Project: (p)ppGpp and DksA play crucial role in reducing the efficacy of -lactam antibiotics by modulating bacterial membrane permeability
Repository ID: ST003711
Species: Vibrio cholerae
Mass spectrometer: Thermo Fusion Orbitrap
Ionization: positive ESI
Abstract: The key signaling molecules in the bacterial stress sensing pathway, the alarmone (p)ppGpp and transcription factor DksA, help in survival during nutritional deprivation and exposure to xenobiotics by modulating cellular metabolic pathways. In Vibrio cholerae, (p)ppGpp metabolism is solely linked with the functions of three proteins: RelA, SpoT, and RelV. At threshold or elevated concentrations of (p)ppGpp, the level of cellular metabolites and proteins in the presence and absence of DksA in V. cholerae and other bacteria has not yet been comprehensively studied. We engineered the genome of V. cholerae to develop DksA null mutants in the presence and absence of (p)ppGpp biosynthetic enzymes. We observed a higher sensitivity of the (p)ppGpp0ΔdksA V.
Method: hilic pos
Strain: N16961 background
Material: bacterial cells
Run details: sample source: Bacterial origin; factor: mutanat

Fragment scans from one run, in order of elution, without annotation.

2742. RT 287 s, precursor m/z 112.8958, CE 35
1. 50.6657 41
2. 68.2006 45
3. 85.8158 50
4. 98.4700 50
5. 106.6432 45
6. 112.8961 100

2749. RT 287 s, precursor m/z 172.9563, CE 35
1. 86.0969 100
2. 132.1026 16

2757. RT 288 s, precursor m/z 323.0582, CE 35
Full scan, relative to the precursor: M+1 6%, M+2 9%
1. 66.9255 13
2. 76.0078 12
3. 89.0600 32
4. 112.8962 25
5. 177.8923 14
6. 183.0494 12
7. 190.0139 17
8. 212.0582 14
9. 316.8991 14
10. 323.0593 100

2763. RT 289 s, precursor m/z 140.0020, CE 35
1. 69.0337 100
2. 87.9907 44
3. 89.1225 60
4. 108.1346 51

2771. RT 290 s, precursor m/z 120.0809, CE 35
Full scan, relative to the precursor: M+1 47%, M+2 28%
1. 93.0704 22
2. 95.0496 28
3. 101.1307 22
4. 103.0546 69
5. 120.0812 100

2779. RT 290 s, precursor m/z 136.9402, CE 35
1. 69.9515 32
2. 81.0763 37
3. 85.9587 34
4. 110.0353 50
5. 119.0355 100

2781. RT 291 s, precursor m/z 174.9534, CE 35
1. 50.0407 28
2. 54.9855 33
3. 54.9949 34
4. 68.9046 30
5. 72.0811 82
6. 98.0968 34
7. 100.0759 100
8. 124.1329 35
9. 145.8563 31

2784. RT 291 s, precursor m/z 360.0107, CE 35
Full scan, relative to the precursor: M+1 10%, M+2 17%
1. 59.9223 17
2. 78.0441 17
3. 88.0218 34
4. 116.0532 26
5. 171.8261 17
6. 196.0593 18
7. 360.0117 100

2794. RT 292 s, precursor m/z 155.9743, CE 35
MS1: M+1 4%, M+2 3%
1. 59.9061 17
2. 82.8914 17
3. 114.0921 100
4. 147.8433 18

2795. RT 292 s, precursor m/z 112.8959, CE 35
1. 86.9136 50
2. 107.0356 53
3. 112.8962 100

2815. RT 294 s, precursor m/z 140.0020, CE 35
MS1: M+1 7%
1. 63.6910 86
2. 71.3254 82
3. 83.8024 98
4. 88.5954 96
5. 116.2270 87
6. 127.0338 100

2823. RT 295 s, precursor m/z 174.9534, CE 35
1. 56.9381 25
2. 72.0811 76
3. 98.0966 33
4. 100.0760 100
5. 129.9164 27
6. 133.1114 26

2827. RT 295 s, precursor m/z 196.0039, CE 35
1. 71.9406 15
2. 72.0812 100
3. 131.9620 62
4. 135.8284 10

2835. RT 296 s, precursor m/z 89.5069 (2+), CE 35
1. 51.5947 100
2. 58.0535 81
3. 64.6448 80
4. 73.2915 87
5. 77.9505 83
6. 81.5450 81
7. 82.1351 78
8. 83.3142 76
9. 114.3054 85
10. 122.5286 80
11. 127.1419 80
12. 142.3600 91
13. 156.6228 93

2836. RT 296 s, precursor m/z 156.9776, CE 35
1. 149.9617 78
2. 149.9867 91
3. 149.9944 100
4. 150.0015 78
5. 150.0108 78

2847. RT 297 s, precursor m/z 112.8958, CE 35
1. 54.0712 69
2. 112.8961 100

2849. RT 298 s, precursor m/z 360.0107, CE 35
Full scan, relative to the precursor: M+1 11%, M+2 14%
1. 116.0533 46
2. 117.0568 36
3. 142.1231 28
4. 156.0020 34
5. 175.8609 30
6. 177.0494 35
7. 187.0140 27
8. 360.0124 100

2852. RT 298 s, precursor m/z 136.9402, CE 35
1. 52.0527 38
2. 81.0703 58
3. 110.0354 100
4. 119.0359 59
5. 125.9799 48

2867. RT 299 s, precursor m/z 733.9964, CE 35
1. 91.9667 50
2. 104.9994 27
3. 108.9934 100
4. 110.0486 29
5. 110.9903 37
6. 112.8961 65
7. 237.9435 30
8. 307.9733 31
9. 346.3201 31
10. 358.9803 38
11. 411.2802 35
12. 683.6885 32

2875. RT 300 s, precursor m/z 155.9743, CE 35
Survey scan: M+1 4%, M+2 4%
1. 51.5396 19
2. 52.1835 21
3. 61.2075 19
4. 63.3433 19
5. 84.3792 24
6. 95.0253 21
7. 110.7277 21
8. 114.0920 100
9. 130.2175 20
10. 137.0809 22

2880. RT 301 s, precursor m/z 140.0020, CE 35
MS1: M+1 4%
1. 51.5431 66
2. 52.5374 65
3. 55.1232 68
4. 56.3086 64
5. 68.6480 64
6. 69.0337 100
7. 88.6554 68
8. 96.2763 73
9. 105.5564 66
10. 112.6878 69
11. 119.3789 71

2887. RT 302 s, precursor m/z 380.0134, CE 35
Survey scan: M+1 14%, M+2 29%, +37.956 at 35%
1. 59.0605 16
2. 60.0824 15
3. 91.0617 16
4. 96.9220 20
5. 112.8963 37
6. 114.8932 27
7. 149.9761 25
8. 149.9928 30
9. 150.0001 18
10. 174.0385 16
11. 322.0561 100
12. 344.0367 31

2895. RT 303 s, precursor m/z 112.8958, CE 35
1. 64.9669 55
2. 112.8961 100

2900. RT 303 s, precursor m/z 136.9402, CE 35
1. 55.0293 40
2. 82.9959 32
3. 94.0403 43
4. 96.9548 34
5. 110.0354 76
6. 119.0355 100

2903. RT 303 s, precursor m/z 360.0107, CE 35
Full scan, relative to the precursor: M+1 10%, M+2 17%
1. 71.0901 19
2. 86.0969 100
3. 107.8967 18
4. 116.0534 22
5. 182.8816 18
6. 190.9343 21
7. 201.1237 71
8. 244.0037 16
9. 268.8491 20
10. 292.6812 20

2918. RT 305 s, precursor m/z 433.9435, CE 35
1. 59.0606 100
2. 112.8962 43
3. 194.0718 28
4. 198.9276 27
5. 232.0907 25
6. 244.9160 24
7. 360.0121 58

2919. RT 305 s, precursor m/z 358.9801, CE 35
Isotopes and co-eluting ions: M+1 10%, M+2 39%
1. 59.9906 16
2. 88.0221 67
3. 93.8613 11
4. 112.0763 11
5. 115.8503 12
6. 116.0534 100
7. 134.8525 11
8. 160.9555 11
9. 204.2532 11
10. 229.9733 21
11. 357.2434 11
12. 358.9815 68

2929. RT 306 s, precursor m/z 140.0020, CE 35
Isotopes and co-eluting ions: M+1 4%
1. 52.8152 100
2. 54.4871 82
3. 66.2414 85
4. 82.6109 92
5. 84.5393 78
6. 107.3661 92
7. 121.0399 95

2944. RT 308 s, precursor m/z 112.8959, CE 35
1. 68.8955 77
2. 83.9162 55
3. 112.8962 100

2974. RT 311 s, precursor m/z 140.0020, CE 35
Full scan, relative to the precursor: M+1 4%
1. 54.9581 100
2. 73.0488 95
3. 104.0581 96

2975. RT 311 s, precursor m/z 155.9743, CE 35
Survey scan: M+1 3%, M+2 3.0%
1. 65.0593 24
2. 111.8564 24
3. 114.0918 100

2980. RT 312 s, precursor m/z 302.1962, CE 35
1. 70.9092 35
2. 102.0918 76
3. 112.8963 100
4. 114.8930 51
5. 116.8462 41
6. 124.0939 35
7. 154.1595 48
8. 239.0800 43
9. 261.9946 42

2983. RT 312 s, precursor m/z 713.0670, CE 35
1. 55.9184 50
2. 112.8962 100
3. 128.0968 47
4. 154.1702 46
5. 196.2300 47
6. 204.1737 51
7. 275.1091 55
8. 297.3265 56

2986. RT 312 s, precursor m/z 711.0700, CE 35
1. 66.9091 46
2. 74.9527 42
3. 102.1370 46
4. 112.8962 100
5. 149.9758 50
6. 149.9838 44
7. 149.9999 76
8. 198.8379 48

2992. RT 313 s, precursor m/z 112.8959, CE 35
1. 71.0245 70
2. 82.0823 62
3. 112.8962 100

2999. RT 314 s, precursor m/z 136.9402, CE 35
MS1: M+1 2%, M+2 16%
1. 68.9895 71
2. 79.9792 66
3. 81.0702 100
4. 110.0351 91
5. 119.0355 85

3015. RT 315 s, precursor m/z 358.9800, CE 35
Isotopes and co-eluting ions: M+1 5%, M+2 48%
1. 59.9906 14
2. 88.0218 45
3. 116.0534 100
4. 250.7210 11
5. 295.0562 11
6. 358.9819 52

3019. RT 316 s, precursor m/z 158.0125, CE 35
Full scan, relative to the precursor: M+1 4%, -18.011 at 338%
1. 54.0315 98
2. 115.0435 100

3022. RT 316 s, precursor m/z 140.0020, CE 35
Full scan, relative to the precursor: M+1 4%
1. 60.0424 100
2. 68.0500 84
3. 75.0499 90
4. 86.0902 83

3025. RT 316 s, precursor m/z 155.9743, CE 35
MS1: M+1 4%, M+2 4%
1. 59.0606 71
2. 64.9350 46
3. 114.0918 100
